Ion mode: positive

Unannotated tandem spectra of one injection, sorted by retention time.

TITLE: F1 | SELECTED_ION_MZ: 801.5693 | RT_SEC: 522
801.5710: 1000
799.5555: 58
799.4727: 26
798.5922: 37
798.5512: 35
797.5645: 33
698.1113: 26
580.3896: 34
487.3069: 32
410.2982: 30
379.0565: 26
275.1998: 26
227.1634: 30
184.0705: 41

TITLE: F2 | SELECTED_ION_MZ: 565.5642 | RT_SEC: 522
565.5695: 1000
563.4188: 191
563.3599: 74
328.3416: 106
327.3304: 189
311.3120: 194
310.3129: 993
300.3070: 196
299.3044: 230
282.2787: 975
281.2931: 122
193.1500: 79
117.0826: 97
89.0582: 128

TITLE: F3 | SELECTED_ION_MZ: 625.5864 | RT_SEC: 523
624.0352: 53
623.0323: 292
622.0298: 1000
558.0148: 32
540.0056: 105
477.9883: 33
475.9924: 38
455.9886: 25
393.9698: 34
349.9655: 22
331.9531: 35
247.9339: 28
245.9372: 41
243.9402: 23

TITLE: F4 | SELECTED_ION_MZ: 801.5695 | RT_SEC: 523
801.5691: 1000
799.5746: 28
799.5174: 25
798.6085: 36
798.4856: 21
797.6250: 32
797.5518: 27
635.4585: 45
601.4016: 19
505.3219: 16
486.9376: 15
251.1662: 16
184.0741: 15
175.1372: 23

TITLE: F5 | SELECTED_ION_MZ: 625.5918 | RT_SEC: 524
624.0311: 47
623.0314: 277
622.0287: 1000
558.0182: 38
540.0033: 116
477.9884: 40
475.9946: 29
413.9776: 24
393.9717: 34
351.9612: 26
331.9540: 35
289.9441: 27
287.9461: 25
245.9365: 43

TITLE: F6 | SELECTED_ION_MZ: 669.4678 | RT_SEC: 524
669.4650: 1000
667.9402: 82
667.7726: 64
667.5107: 255
666.4497: 84
664.3924: 69
522.3886: 60
310.7055: 73
307.2246: 68
299.1943: 58
283.2534: 57
196.1528: 66
191.7981: 75
89.0628: 71

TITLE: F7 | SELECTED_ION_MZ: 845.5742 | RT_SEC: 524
843.6373: 902
843.5823: 1000
843.0980: 295
842.6436: 607
842.5822: 262
842.5437: 271
841.5906: 533
823.5880: 279
816.1448: 279
793.1955: 320
787.8362: 295
737.5012: 369
645.4120: 361
463.3740: 320

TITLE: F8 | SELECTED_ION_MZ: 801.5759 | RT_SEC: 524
801.5706: 1000
799.6376: 48
799.5565: 61
798.6225: 48
798.5255: 23
797.5585: 37
787.5786: 23
635.4712: 51
559.3857: 22
301.8773: 26
203.1849: 23
192.1428: 22
121.1004: 25
101.0950: 29

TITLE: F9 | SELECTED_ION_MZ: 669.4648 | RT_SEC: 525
669.4696: 1000
667.5535: 141
667.4969: 232
667.4423: 188
666.9890: 114
551.3322: 114
417.2274: 103
385.2255: 88
313.8802: 109
272.2030: 114
234.8362: 117
225.1786: 120
192.7860: 91
108.0849: 111

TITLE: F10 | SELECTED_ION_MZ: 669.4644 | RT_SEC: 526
669.4667: 1000
667.5635: 121
667.4827: 203
667.3525: 121
666.4749: 103
666.4074: 97
635.4396: 97
305.2173: 97
233.1740: 138
179.0681: 97
168.0482: 103
108.0872: 118
87.0478: 118
81.0297: 109

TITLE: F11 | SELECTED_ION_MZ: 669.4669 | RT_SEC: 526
669.4653: 1000
667.5595: 142
667.4979: 211
667.4487: 164
667.3956: 108
666.9753: 137
666.4611: 191
660.7730: 86
425.3803: 110
215.1444: 81
161.1356: 105
117.0895: 150
107.0860: 115
95.0803: 78

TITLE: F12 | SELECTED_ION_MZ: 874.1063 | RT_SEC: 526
874.1066: 1000
872.5856: 85
871.6393: 309
869.6418: 81
819.1889: 72
795.5328: 81
794.5282: 72
703.4885: 87
661.9749: 85
620.4344: 87
564.3585: 68
563.3666: 100
553.8774: 68
302.2049: 66

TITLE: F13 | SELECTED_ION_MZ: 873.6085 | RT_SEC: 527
873.6064: 1000
871.6943: 58
871.6301: 153
871.1087: 80
870.6443: 65
870.5601: 71
869.6161: 151
707.5018: 92
618.3744: 75
477.2932: 69
316.2064: 116
233.1835: 65
175.1262: 64
174.1192: 56

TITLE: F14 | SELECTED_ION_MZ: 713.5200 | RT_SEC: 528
713.5197: 1000
711.5508: 50
711.5117: 52
710.4830: 40
593.5225: 24
574.3530: 26
497.3033: 29
317.8877: 28
273.1906: 25
256.9456: 23
253.8477: 48
137.1084: 25
115.0753: 46
89.0611: 23

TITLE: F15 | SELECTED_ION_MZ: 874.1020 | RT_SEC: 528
874.1028: 1000
872.5998: 159
872.1428: 88
871.6265: 190
871.4515: 67
871.1241: 67
871.0184: 63
870.6098: 84
864.9183: 67
479.2814: 65
339.7330: 75
291.2236: 113
191.1853: 65
117.0970: 73

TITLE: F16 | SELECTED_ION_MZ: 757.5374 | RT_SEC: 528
757.5439: 1000
755.6127: 52
755.5225: 76
755.4562: 44
754.6080: 68
754.4908: 32
411.3723: 54
360.1074: 38
283.2558: 31
200.1658: 32
141.0246: 36
115.0828: 33
113.0689: 34
108.0870: 34

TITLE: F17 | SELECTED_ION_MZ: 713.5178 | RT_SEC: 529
713.5186: 1000
711.5283: 52
711.4588: 28
711.4285: 19
710.5264: 28
709.9698: 19
513.3457: 19
457.2844: 23
435.2991: 17
253.8334: 17
238.1448: 19
233.1748: 22
175.1299: 40
117.0906: 19

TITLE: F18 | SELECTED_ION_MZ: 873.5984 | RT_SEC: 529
873.6002: 1000
871.6835: 52
871.6127: 116
871.5659: 51
871.1289: 59
870.5635: 37
757.4971: 44
679.4719: 37
674.7896: 39
574.5356: 39
467.3144: 62
447.3162: 42
224.1478: 36
101.0714: 41

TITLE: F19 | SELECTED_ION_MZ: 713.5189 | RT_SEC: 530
713.5182: 1000
711.4969: 29
711.4445: 22
711.1223: 24
710.5389: 25
710.4766: 25
694.8870: 23
427.2458: 23
329.3051: 24
287.7068: 24
244.1707: 23
210.9604: 22
166.1339: 22
89.0597: 26

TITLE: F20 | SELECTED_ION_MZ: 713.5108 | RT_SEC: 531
713.5178: 1000
711.9271: 54
711.5493: 65
711.5022: 40
710.5162: 33
676.5641: 39
654.4306: 32
509.2633: 40
302.7030: 34
233.1828: 52
197.2047: 35
176.7907: 38
137.1050: 32
133.0852: 41

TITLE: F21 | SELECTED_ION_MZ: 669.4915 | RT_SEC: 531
669.4893: 1000
667.5096: 50
667.4607: 37
667.4055: 31
666.2563: 31
562.3580: 30
469.3005: 28
399.3263: 28
291.2155: 33
284.8179: 31
272.1795: 28
213.2311: 31
175.1323: 43
81.0347: 31

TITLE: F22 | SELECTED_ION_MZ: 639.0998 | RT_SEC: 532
639.0980: 1000
637.4783: 366
637.4335: 261
635.4502: 313
632.1032: 261
618.4597: 269
570.5211: 254
363.2286: 276
297.2843: 284
239.0963: 291
211.0932: 269
137.1049: 246
117.0902: 254
85.1006: 291

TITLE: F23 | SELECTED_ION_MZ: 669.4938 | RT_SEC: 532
669.4902: 1000
667.6161: 42
667.4957: 59
666.5386: 47
666.2237: 28
666.1908: 32
664.2756: 23
643.4457: 23
613.8528: 23
447.2959: 23
383.3447: 31
345.2290: 27
343.2174: 30
101.0758: 23

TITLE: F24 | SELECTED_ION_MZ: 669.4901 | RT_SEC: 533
669.4903: 1000
667.4921: 55
667.4446: 32
666.9250: 25
666.5529: 25
666.3897: 29
413.2855: 24
336.7264: 22
326.3047: 26
203.1440: 21
197.1207: 29
175.1312: 41
117.0905: 44
110.1046: 20

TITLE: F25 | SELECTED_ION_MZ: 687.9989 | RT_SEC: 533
686.4449: 147
685.5281: 1000
685.4464: 114
684.5344: 141
684.4465: 163
595.9359: 114
563.3785: 114
412.2756: 114
411.3366: 157
243.8163: 108
214.1570: 137
190.9077: 118
173.1519: 333
133.0820: 127

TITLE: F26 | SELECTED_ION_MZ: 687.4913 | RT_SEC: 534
685.5267: 1000
685.4818: 589
685.4397: 401
685.0020: 224
684.4669: 313
684.4158: 292
683.9559: 193
531.3928: 234
293.9413: 203
284.2136: 203
243.1964: 198
234.1767: 214
117.0945: 349
108.0834: 385

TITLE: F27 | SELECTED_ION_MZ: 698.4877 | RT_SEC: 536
698.4849: 1000
696.5454: 525
696.0044: 146
695.5366: 295
695.4738: 180
680.6618: 125
644.4688: 136
404.2837: 200
347.2267: 139
282.2859: 125
267.0287: 142
204.1889: 132
186.1330: 197
175.1338: 129

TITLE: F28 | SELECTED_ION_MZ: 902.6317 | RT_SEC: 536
902.6229: 1000
900.6137: 332
899.6375: 111
899.5319: 107
656.5189: 118
534.8751: 114
429.1270: 121
398.2712: 111
321.1750: 104
291.2298: 138
260.1146: 107
233.1731: 125
166.1244: 104
117.0942: 270

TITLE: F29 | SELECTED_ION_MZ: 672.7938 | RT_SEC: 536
672.8007: 144
670.9200: 79
670.5061: 303
670.4705: 206
669.5037: 1000
361.2292: 79
335.0972: 84
324.7050: 77
236.1476: 87
213.0994: 74
175.1303: 89
117.0876: 82
116.0737: 79
81.0682: 84

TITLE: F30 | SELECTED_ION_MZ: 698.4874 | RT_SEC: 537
698.4865: 1000
696.5627: 307
696.5295: 298
695.9727: 180
695.5480: 189
695.4846: 312
694.9858: 149
694.8463: 154
621.4141: 149
556.8660: 219
466.7934: 154
387.2420: 180
382.2628: 228
161.1107: 189

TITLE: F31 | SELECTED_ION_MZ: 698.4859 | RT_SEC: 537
698.4930: 1000
695.5269: 223
695.4615: 196
695.2189: 124
560.3574: 158
447.2985: 148
401.2302: 148
301.1975: 117
267.1689: 230
263.1708: 131
247.8363: 127
190.8991: 120
166.1200: 117
117.0898: 227

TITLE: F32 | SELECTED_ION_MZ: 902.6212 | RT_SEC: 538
902.6218: 1000
900.6055: 132
899.6562: 110
899.1383: 56
862.8885: 58
746.4553: 68
662.4796: 60
538.2662: 82
475.2839: 68
473.3209: 100
307.0471: 64
175.1299: 116
117.0971: 68
97.0634: 72

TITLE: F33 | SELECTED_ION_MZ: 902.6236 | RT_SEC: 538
902.6322: 1000
900.6364: 115
900.5880: 75
900.1531: 61
899.6858: 116
899.5772: 180
825.3335: 65
431.2299: 56
409.2635: 49
343.2120: 73
341.2227: 67
203.1258: 46
159.1542: 48
115.0685: 49

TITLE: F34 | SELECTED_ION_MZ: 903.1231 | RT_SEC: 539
903.1241: 1000
901.6156: 252
901.1622: 65
900.6544: 178
900.1257: 78
899.6081: 75
861.7609: 72
812.5259: 50
621.4243: 59
423.1936: 55
293.2090: 65
186.1265: 50
117.0893: 63
115.0741: 66

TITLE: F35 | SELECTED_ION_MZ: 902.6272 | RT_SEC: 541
902.6248: 1000
900.6906: 119
899.6481: 75
737.5065: 108
685.5479: 60
571.0164: 58
400.1107: 77
393.2337: 58
389.2512: 80
233.1819: 84
215.0544: 62
158.1243: 77
109.1020: 60
99.0803: 58

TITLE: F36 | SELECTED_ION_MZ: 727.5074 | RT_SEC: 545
725.5903: 500
725.5406: 1000
724.7405: 845
724.4927: 797
724.4315: 584
724.2533: 488
724.0004: 678
723.5312: 595
720.5458: 476
664.4536: 595
609.4319: 452
505.9220: 619
490.8124: 441
364.2219: 500

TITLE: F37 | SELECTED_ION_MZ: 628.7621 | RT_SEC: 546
628.7629: 1000
625.5004: 130
625.4390: 227
467.3062: 123
447.2928: 130
349.2565: 113
293.2199: 147
234.8388: 147
196.1337: 130
195.8024: 110
190.9030: 123
175.1342: 210
108.0858: 347
87.0372: 120

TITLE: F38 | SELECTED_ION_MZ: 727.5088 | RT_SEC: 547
727.5064: 1000
726.0073: 147
725.5305: 298
725.4085: 151
724.7380: 211
724.5129: 185
685.4231: 177
679.4048: 125
673.4686: 132
480.3815: 125
284.8104: 117
225.1924: 117
188.1484: 159
113.0734: 132

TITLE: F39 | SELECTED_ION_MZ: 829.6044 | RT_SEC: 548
829.6012: 1000
827.5929: 183
826.5757: 97
825.8168: 91
825.5636: 81
771.1887: 91
742.5104: 76
661.3618: 86
621.4275: 89
494.7975: 86
302.7124: 76
198.1294: 78
111.0838: 81
81.0323: 94

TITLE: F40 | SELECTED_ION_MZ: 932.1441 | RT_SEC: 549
932.1459: 1000
930.6197: 342
929.6558: 189
928.6663: 247
928.6125: 173
925.7832: 107
829.5694: 115
795.6055: 111
657.4634: 148
544.6764: 111
469.3134: 148
282.2833: 119
233.1744: 107
117.0896: 210

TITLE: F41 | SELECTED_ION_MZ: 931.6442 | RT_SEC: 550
931.6415: 1000
929.1438: 105
902.6680: 72
880.6287: 88
855.8367: 116
815.0657: 91
762.0330: 66
727.5348: 72
696.2862: 96
351.2444: 116
336.1461: 85
165.1301: 72
137.1078: 85
123.0569: 107

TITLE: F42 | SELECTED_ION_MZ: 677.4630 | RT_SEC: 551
677.4604: 1000
675.4476: 157
674.9702: 118
663.3638: 108
546.3592: 98
342.7767: 85
281.1334: 98
275.1465: 108
264.1746: 85
251.1312: 82
195.8060: 131
165.0917: 108
134.0779: 91
108.0824: 98

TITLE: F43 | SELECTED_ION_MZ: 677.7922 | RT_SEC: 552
677.7949: 1000
675.5770: 177
675.4524: 164
674.4946: 144
620.0673: 147
499.6876: 127
447.2850: 144
394.2647: 147
351.9133: 124
243.1316: 124
216.1565: 137
195.8262: 194
175.1312: 211
104.0813: 124

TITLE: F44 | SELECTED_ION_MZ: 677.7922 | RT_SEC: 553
677.7884: 1000
675.4951: 164
675.4069: 132
576.3748: 111
415.2376: 111
311.6988: 114
283.2599: 118
277.7013: 107
233.1705: 107
177.1151: 129
144.0964: 111
137.1052: 125
116.0618: 132
100.1178: 96

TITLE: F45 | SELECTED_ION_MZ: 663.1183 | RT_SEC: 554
663.1143: 1000
661.5298: 248
661.4497: 402
660.4647: 727
659.4835: 299
426.7903: 180
307.9645: 206
297.8490: 237
281.1862: 186
244.1768: 175
186.1250: 211
117.0916: 377
115.0769: 191
101.0909: 180

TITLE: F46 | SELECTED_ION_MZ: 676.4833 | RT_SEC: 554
676.4803: 360
674.5230: 1000
673.2107: 430
651.4391: 349
581.9058: 430
473.6518: 407
455.3651: 372
436.2636: 384
433.2736: 395
397.3323: 360
252.2720: 360
233.1875: 442
214.1174: 523
87.0444: 546

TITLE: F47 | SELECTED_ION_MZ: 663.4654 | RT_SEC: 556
663.4557: 1000
661.4872: 432
660.9866: 245
501.4470: 213
447.9300: 226
419.2659: 258
415.9343: 219
389.2531: 380
380.7495: 193
365.9869: 206
291.1758: 251
215.1365: 316
195.8002: 206
117.0849: 232

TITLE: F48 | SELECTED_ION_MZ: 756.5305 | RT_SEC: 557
756.5328: 1000
753.5748: 168
752.9976: 155
752.1568: 90
576.8853: 88
481.3037: 114
319.1955: 96
283.2672: 98
280.6910: 85
233.1840: 114
220.1268: 85
181.0815: 83
117.0920: 119
108.0860: 129

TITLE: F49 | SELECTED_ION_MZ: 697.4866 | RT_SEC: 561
697.4771: 1000
695.7122: 161
695.5360: 227
695.2255: 273
694.9623: 151
506.3423: 99
476.3619: 115
441.3279: 112
402.2437: 138
299.0612: 99
286.9254: 109
208.9170: 105
184.8829: 132
175.1406: 102

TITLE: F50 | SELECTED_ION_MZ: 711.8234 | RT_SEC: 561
711.8150: 1000
710.2639: 114
709.5634: 107
709.4823: 174
709.4243: 114
708.5028: 124
624.9117: 107
401.2491: 107
317.8942: 107
283.2754: 114
195.1442: 124
192.0979: 107
166.1332: 121
117.0908: 141

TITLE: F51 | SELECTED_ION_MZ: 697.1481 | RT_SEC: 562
697.1383: 1000
695.4839: 341
695.2150: 308
693.4828: 144
676.6719: 157
441.3204: 170
283.2081: 138
258.1275: 216
190.8989: 259
186.1269: 184
179.1279: 128
157.1227: 134
108.0845: 177
101.0960: 164

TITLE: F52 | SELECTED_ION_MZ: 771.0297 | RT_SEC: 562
771.0291: 1000
769.0580: 322
768.6030: 278
768.5562: 435
711.7997: 592
654.4542: 313
591.5527: 444
482.1970: 296
448.2763: 374
417.2667: 278
363.1375: 287
286.8551: 322
262.2556: 696
177.1066: 304

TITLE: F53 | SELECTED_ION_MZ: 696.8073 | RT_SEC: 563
696.8073: 1000
693.5497: 214
663.3601: 176
603.5468: 176
467.3028: 176
395.2794: 198
358.8109: 176
349.1301: 182
330.7988: 391
224.1644: 198
208.9135: 209
190.8954: 337
108.0860: 198
81.0296: 171

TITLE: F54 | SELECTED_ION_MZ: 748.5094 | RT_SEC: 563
748.5161: 1000
746.5661: 162
746.5041: 205
746.0301: 143
745.8398: 471
745.5707: 182
745.5020: 351
697.4675: 282
503.3263: 175
283.2617: 318
252.1644: 175
245.1425: 143
244.1702: 143
175.1007: 143

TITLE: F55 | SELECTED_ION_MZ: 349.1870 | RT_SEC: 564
349.1843: 1000
347.2260: 45
347.1743: 149
333.2001: 57
194.0672: 53
191.0945: 49
163.0723: 55

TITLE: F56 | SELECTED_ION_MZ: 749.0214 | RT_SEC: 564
749.0152: 1000
747.5026: 288
746.5059: 219
746.1745: 279
746.0289: 222
745.8342: 366
745.5509: 150
745.5012: 252
443.2406: 117
360.2335: 105
289.2126: 123
283.2588: 129
190.9033: 147
81.0291: 147

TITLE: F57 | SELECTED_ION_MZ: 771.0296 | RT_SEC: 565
771.0272: 1000
769.0333: 176
767.5781: 286
766.7152: 172
712.1486: 229
605.4540: 181
563.3686: 233
432.2778: 211
380.7480: 163
185.1396: 145
168.1104: 145
117.0919: 304
102.0990: 150
87.0462: 203

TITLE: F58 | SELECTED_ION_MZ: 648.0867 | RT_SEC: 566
646.5478: 600
646.4989: 640
645.4869: 740
625.1609: 720
401.2306: 660
369.2363: 660
342.7329: 840
283.2633: 1000
235.1562: 640
184.9810: 620
176.1381: 880
158.9672: 660
135.1068: 620
87.0413: 740

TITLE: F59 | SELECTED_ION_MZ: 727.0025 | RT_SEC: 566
727.0009: 1000
725.4910: 226
725.0091: 203
724.7203: 217
724.4905: 178
724.2381: 262
724.0286: 256
723.5331: 128
685.4664: 125
507.4116: 134
284.2625: 103
283.2683: 192
175.1336: 98
137.1053: 159

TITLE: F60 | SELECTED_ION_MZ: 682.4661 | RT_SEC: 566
682.4665: 1000
679.5461: 159
679.4530: 120
641.4479: 103
609.4251: 146
419.2427: 106
417.1252: 113
340.9159: 96
295.2006: 100
262.8330: 103
258.8877: 110
243.1583: 176
193.1188: 103
108.0853: 153

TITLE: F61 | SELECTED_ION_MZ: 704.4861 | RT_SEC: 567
704.4886: 1000
702.9816: 131
702.0184: 93
701.5522: 98
701.4590: 129
563.3801: 80
491.1834: 82
447.2794: 91
339.0414: 75
247.8281: 75
233.8142: 135
231.2047: 100
117.0912: 80
115.0754: 149

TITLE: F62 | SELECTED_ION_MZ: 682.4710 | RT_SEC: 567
682.4654: 1000
680.5599: 169
680.5120: 276
680.4310: 177
679.9961: 144
679.5043: 267
659.4136: 185
318.2330: 189
301.1899: 136
283.2664: 218
273.1872: 160
247.0564: 148
233.1728: 202
193.1444: 226

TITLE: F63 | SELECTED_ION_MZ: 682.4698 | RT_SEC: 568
682.4675: 1000
680.4760: 177
625.3799: 57
593.1601: 53
523.9887: 53
516.6995: 59
302.2054: 56
272.1514: 57
190.9053: 76
157.1242: 53
138.1156: 57
117.0928: 84
108.0855: 200
83.0834: 54

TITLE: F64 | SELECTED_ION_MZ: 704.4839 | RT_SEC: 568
682.1365: 419
428.2738: 383
398.2730: 337
377.2408: 325
315.2055: 453
283.2708: 1000
269.2134: 337
259.1776: 465
190.9041: 558
177.1077: 442
175.1320: 419
159.1340: 383
157.0983: 465
145.1027: 372

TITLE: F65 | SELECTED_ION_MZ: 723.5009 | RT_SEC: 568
721.5244: 750
721.3708: 682
720.0034: 818
684.2768: 636
680.2269: 614
544.9380: 727
395.2873: 614
367.2280: 659
310.3091: 704
283.2665: 1000
159.1163: 591
150.0922: 750
117.0878: 954
102.0635: 682

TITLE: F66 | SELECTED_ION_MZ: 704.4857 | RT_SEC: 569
704.4860: 1000
702.5309: 56
701.5390: 65
701.4760: 56
683.1274: 65
649.4373: 48
603.4023: 50
407.9519: 57
327.2942: 50
283.2479: 62
253.1869: 50
247.8385: 69
233.1726: 63
186.1215: 57

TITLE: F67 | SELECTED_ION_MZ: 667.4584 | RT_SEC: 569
667.4569: 1000
665.9530: 217
665.4759: 237
665.4387: 164
664.9456: 151
653.4792: 118
497.3918: 122
409.2275: 112
399.2911: 135
331.2300: 132
320.8881: 168
310.3552: 128
159.1362: 164
108.0873: 322

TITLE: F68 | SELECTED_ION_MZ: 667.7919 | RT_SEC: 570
667.7836: 1000
666.2027: 203
665.9594: 209
665.5020: 122
664.4969: 145
664.4388: 148
622.4329: 138
563.3740: 151
492.6746: 135
313.2320: 174
283.2717: 212
271.9911: 132
117.0863: 116
108.0865: 129

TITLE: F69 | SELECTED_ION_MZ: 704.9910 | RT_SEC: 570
704.9879: 1000
703.4847: 124
703.1853: 103
702.4796: 112
702.1352: 112
701.5444: 103
525.8812: 112
501.3666: 106
381.0059: 106
283.2772: 232
233.1871: 106
207.1524: 109
175.1304: 109
115.0743: 97

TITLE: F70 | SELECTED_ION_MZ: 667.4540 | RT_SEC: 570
667.4570: 1000
665.5248: 130
665.4637: 99
665.3091: 83
664.4739: 99
623.6531: 81
513.3754: 87
330.9524: 79
273.1911: 107
264.2003: 76
217.0824: 87
175.1338: 262
166.1253: 126
117.0913: 289

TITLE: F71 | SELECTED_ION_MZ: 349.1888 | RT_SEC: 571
347.1699: 1000
343.7881: 447
331.0951: 421
290.1452: 658
282.9724: 631
256.0344: 579
137.0792: 421

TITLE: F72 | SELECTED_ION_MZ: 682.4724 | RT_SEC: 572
682.4703: 1000
680.7158: 35
680.5656: 39
680.4963: 75
679.9989: 93
679.5074: 43
679.3264: 37
505.3526: 35
249.0868: 30
234.1484: 36
215.1487: 44
190.9024: 34
166.1310: 65
117.0921: 46

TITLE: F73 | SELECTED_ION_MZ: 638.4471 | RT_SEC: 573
638.4452: 1000
636.4424: 266
636.4006: 174
636.0133: 87
635.4825: 76
635.4044: 98
570.0483: 79
516.3020: 109
383.2777: 95
351.1762: 87
283.2644: 160
195.1489: 79
169.0462: 84
133.0847: 217

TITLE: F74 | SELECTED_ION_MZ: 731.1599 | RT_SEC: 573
731.1593: 1000
729.5626: 142
729.5190: 168
729.4734: 217
729.3719: 97
728.5318: 105
727.9964: 171
727.7367: 117
727.5426: 142
517.3702: 97
259.1583: 97
163.9942: 88
161.1336: 100
97.0983: 88

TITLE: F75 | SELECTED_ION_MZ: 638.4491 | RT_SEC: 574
638.4418: 1000
635.9501: 105
635.1725: 113
617.2680: 74
525.8534: 68
383.2475: 82
347.1331: 79
283.2646: 87
279.1841: 74
244.1684: 82
194.0922: 66
99.1178: 71
85.0272: 82
80.9427: 71

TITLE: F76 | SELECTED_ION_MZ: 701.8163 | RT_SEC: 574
701.8107: 1000
699.7226: 141
699.5619: 150
699.4471: 173
660.7482: 141
647.4548: 159
533.3686: 173
331.2133: 146
289.0614: 132
261.1742: 127
209.0506: 141
195.8051: 141
117.0903: 173
81.0263: 159

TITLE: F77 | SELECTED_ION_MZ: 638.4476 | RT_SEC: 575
638.4462: 1000
636.4800: 41
636.4225: 33
635.4250: 41
629.9362: 64
467.0455: 34
329.2303: 36
295.1533: 30
283.2617: 49
282.2774: 65
255.1368: 34
173.0606: 34
127.1487: 38
115.0770: 45

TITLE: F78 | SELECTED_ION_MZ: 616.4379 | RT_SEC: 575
616.4343: 997
558.0223: 396
540.0042: 1000
475.9949: 450
455.9880: 275
415.9750: 377
413.9773: 306
393.9706: 465
331.9526: 456
290.9296: 363
287.9442: 300
247.9312: 306
245.9385: 272
227.9262: 278

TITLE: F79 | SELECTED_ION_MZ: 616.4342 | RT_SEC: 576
616.4386: 1000
558.0153: 526
540.0014: 838
477.9840: 478
455.9860: 598
413.9789: 440
393.9698: 989
351.9578: 545
331.9571: 553
269.9393: 361
248.9157: 447
247.9330: 384
246.9180: 391
245.9380: 590

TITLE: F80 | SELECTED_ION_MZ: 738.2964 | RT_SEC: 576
736.5656: 125
736.1841: 165
735.6976: 162
735.5833: 151
735.0101: 165
570.3879: 387
569.3801: 1000
517.3411: 115
447.2859: 121
414.2734: 111
354.9041: 115
344.2513: 118
296.2392: 131
99.0813: 145

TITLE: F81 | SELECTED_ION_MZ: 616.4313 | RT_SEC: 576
616.4370: 1000
558.0172: 347
540.0064: 345
477.9905: 215
475.9933: 365
455.9893: 215
393.9715: 314
290.9265: 254
289.9447: 219
274.9309: 213
254.9248: 252
248.9202: 262
246.9189: 226
245.9320: 386

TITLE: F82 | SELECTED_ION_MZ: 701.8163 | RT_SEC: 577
701.8119: 1000
648.7537: 155
563.3924: 147
547.3376: 147
497.3423: 139
438.2893: 167
419.0041: 143
385.6613: 196
371.2647: 151
332.7545: 147
302.8094: 155
233.1728: 147
200.0623: 139
108.0856: 163

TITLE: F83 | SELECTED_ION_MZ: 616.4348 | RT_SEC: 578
616.4364: 1000
540.0056: 740
477.9859: 419
415.9673: 250
393.9706: 425
351.9584: 208
331.9518: 279
329.9540: 242
287.9447: 263
269.9388: 206
247.9307: 214
246.9215: 258
245.9364: 310
243.9385: 227

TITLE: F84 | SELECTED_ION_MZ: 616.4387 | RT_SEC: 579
616.4347: 1000
558.0094: 215
540.0046: 457
477.9906: 205
455.9932: 182
393.9698: 388
349.9648: 196
331.9582: 240
289.9426: 223
269.9364: 186
267.9412: 186
245.9359: 449
243.9431: 223
210.9249: 186

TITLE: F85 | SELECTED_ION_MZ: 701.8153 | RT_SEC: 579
701.8094: 1000
685.2653: 126
503.3886: 116
403.2789: 146
402.2721: 133
402.2462: 129
329.1927: 136
325.2176: 150
234.8349: 102
206.1360: 116
117.0910: 146
108.0900: 109
97.0687: 143
81.0361: 133

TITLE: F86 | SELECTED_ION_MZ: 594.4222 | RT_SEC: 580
594.4214: 1000
591.3879: 89
398.2471: 111
390.3110: 98
322.1345: 111
284.2684: 130
283.3021: 83
283.2635: 130
237.1093: 89
197.0502: 105
191.0645: 98
181.0883: 95
179.0656: 83
123.0458: 114

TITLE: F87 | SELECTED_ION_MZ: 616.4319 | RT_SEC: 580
616.4373: 1000
540.0036: 310
475.9885: 238
413.9744: 250
393.9715: 227
331.9592: 495
290.9279: 255
287.9511: 308
269.9346: 222
247.9321: 234
246.9184: 257
245.9348: 315
243.9386: 218
229.9196: 261

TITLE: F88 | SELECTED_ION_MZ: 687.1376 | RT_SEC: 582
687.1352: 1000
685.5558: 125
685.5225: 113
685.4343: 483
661.4489: 192
633.4233: 97
531.3549: 90
485.3482: 107
325.2141: 90
322.2011: 128
149.1348: 95
137.1051: 95
99.0801: 97
81.0308: 138

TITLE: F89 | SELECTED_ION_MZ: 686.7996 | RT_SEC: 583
686.7969: 1000
683.4865: 258
682.9755: 142
667.7975: 235
564.3849: 146
505.3550: 196
373.2865: 115
313.2732: 119
302.2057: 123
285.8566: 138
283.2633: 115
215.1624: 123
166.9887: 115
77.0579: 131

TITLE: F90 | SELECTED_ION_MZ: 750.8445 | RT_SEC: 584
750.8456: 1000
748.8582: 160
748.5124: 299
747.4882: 201
726.1547: 222
724.0860: 165
672.0937: 191
586.4596: 175
496.3226: 160
417.2764: 206
373.2458: 170
350.2742: 252
251.2596: 175
175.1138: 165

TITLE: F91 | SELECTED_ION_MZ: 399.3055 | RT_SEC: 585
399.3068: 1000
397.3521: 38
397.3029: 74
397.1710: 43
379.9919: 51
377.0114: 41
195.0947: 46
188.8977: 46
177.9806: 51
149.9863: 39
131.0864: 39
123.0416: 43
122.0006: 64
111.1158: 41
